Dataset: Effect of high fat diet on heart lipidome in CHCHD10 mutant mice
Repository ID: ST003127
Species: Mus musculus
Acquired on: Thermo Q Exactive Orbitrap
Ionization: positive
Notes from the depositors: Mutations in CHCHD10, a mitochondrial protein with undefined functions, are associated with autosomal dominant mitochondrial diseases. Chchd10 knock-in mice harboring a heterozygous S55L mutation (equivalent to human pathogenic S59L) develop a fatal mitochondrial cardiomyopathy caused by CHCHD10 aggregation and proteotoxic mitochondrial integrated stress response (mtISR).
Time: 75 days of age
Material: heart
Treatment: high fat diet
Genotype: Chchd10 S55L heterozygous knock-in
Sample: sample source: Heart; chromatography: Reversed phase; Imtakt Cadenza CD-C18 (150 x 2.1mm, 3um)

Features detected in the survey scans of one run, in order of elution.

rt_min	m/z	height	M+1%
23.09	643.472	1.9e6	-
23.09	453.299	1.5e6	-
23.09	463.429	1.5e6	-
23.09	345.206	1.3e6	-
23.09	299.273	1.2e6	-
23.09	478.448	1.1e6	-
23.09	950.732	8.3e5	-
23.09	435.398	6.2e5	-
23.09	531.492	6.0e5	-
23.09	385.237	6.0e5	-
23.09	423.289	6.0e5	-
23.09	359.221	5.8e5	-
23.09	369.351	5.5e5	-
23.09	423.398	4.2e5	-
23.11	589.424	2.4e6	57
23.11	495.346	2.2e6	-
23.11	637.612	2.1e6	-
23.11	812.778	2.0e6	-
23.11	657.487	1.9e6	-
23.11	781.611	1.4e6	-
23.11	585.539	1.4e6	-
23.11	469.331	1.3e6	-
23.11	273.257	1.3e6	-
23.11	263.127	1.2e6	-
23.11	371.221	1.1e6	-
23.11	251.127	4.8e5	-
23.13	833.583	3.5e6	62
23.13	259.242	1.4e6	-
23.13	381.351	1.2e6	-
23.13	374.240	9.1e5	-
23.13	586.542	8.9e5	-
23.15	1056.833	3.8e6	-
23.15	888.764	3.3e6	66
23.15	863.752	1.7e6	-
23.15	678.675	1.1e6	-
23.15	611.596	1.1e6	46
23.15	1019.821	9.0e5	-
23.17	593.586	1.7e6	33
23.17	994.818	1.3e6	59
23.17	616.537	5.6e5	-
23.17	671.634	5.3e5	-
23.17	939.784	5.1e5	-
23.17	620.605	4.8e5	-
23.17	636.664	4.6e5	-
23.19	706.669	1.2e6	45
23.19	663.627	1.2e6	41
23.19	689.643	1.2e6	-
23.19	966.752	6.3e5	61
23.19	645.617	5.4e5	48
23.19	624.507	4.3e5	-
23.21	1057.837	2.7e6	52
23.21	788.675	2.6e6	-
23.21	890.723	9.7e5	78
23.21	838.694	7.4e5	-
23.21	631.561	6.9e5	-
23.21	607.565	5.7e5	-
23.21	787.666	5.4e5	-
23.21	614.571	5.4e5	-
23.21	341.304	5.0e5	-
23.21	383.330	4.9e5	-
23.21	549.487	4.0e5	-
23.21	415.211	3.9e5	-
23.21	995.330	3.6e5	-
23.21	482.405	3.2e5	-
23.21	636.628	3.1e5	-
23.21	338.277	2.8e5	-
23.23	604.537	5.7e6	-
23.23	1032.834	5.2e6	69
23.23	575.503	5.0e6	45
23.23	578.522	4.8e6	-
23.23	864.706	1.5e6	83
23.23	815.696	1.5e6	-
23.23	1187.749	9.8e5	78
23.23	920.824	9.0e5	70
23.23	940.794	7.5e5	64
23.23	710.665	7.4e5	44
23.23	776.675	6.0e5	53
23.23	895.814	5.5e5	-
23.23	810.717	5.3e5	55
23.23	634.540	5.2e5	-
23.23	550.628	4.8e5	-
23.23	769.556	4.4e5	-
23.23	642.602	4.2e5	-
23.23	573.487	4.1e5	-
23.23	638.571	3.9e5	-
23.23	617.513	3.6e5	-
23.23	684.649	3.6e5	-
23.23	835.486	3.3e5	-
23.23	1190.767	3.3e5	-
23.23	1070.346	3.0e5	98
23.23	975.875	2.7e5	-
23.25	942.753	3.3e6	59
23.25	810.600	2.6e6	-
23.25	992.769	2.3e6	85
23.25	842.707	2.2e6	-
23.25	724.716	1.2e6	47
23.25	782.569	5.7e5	34
23.25	744.553	5.0e5	-
23.25	754.727	4.0e5	-
23.25	759.572	3.6e5	-
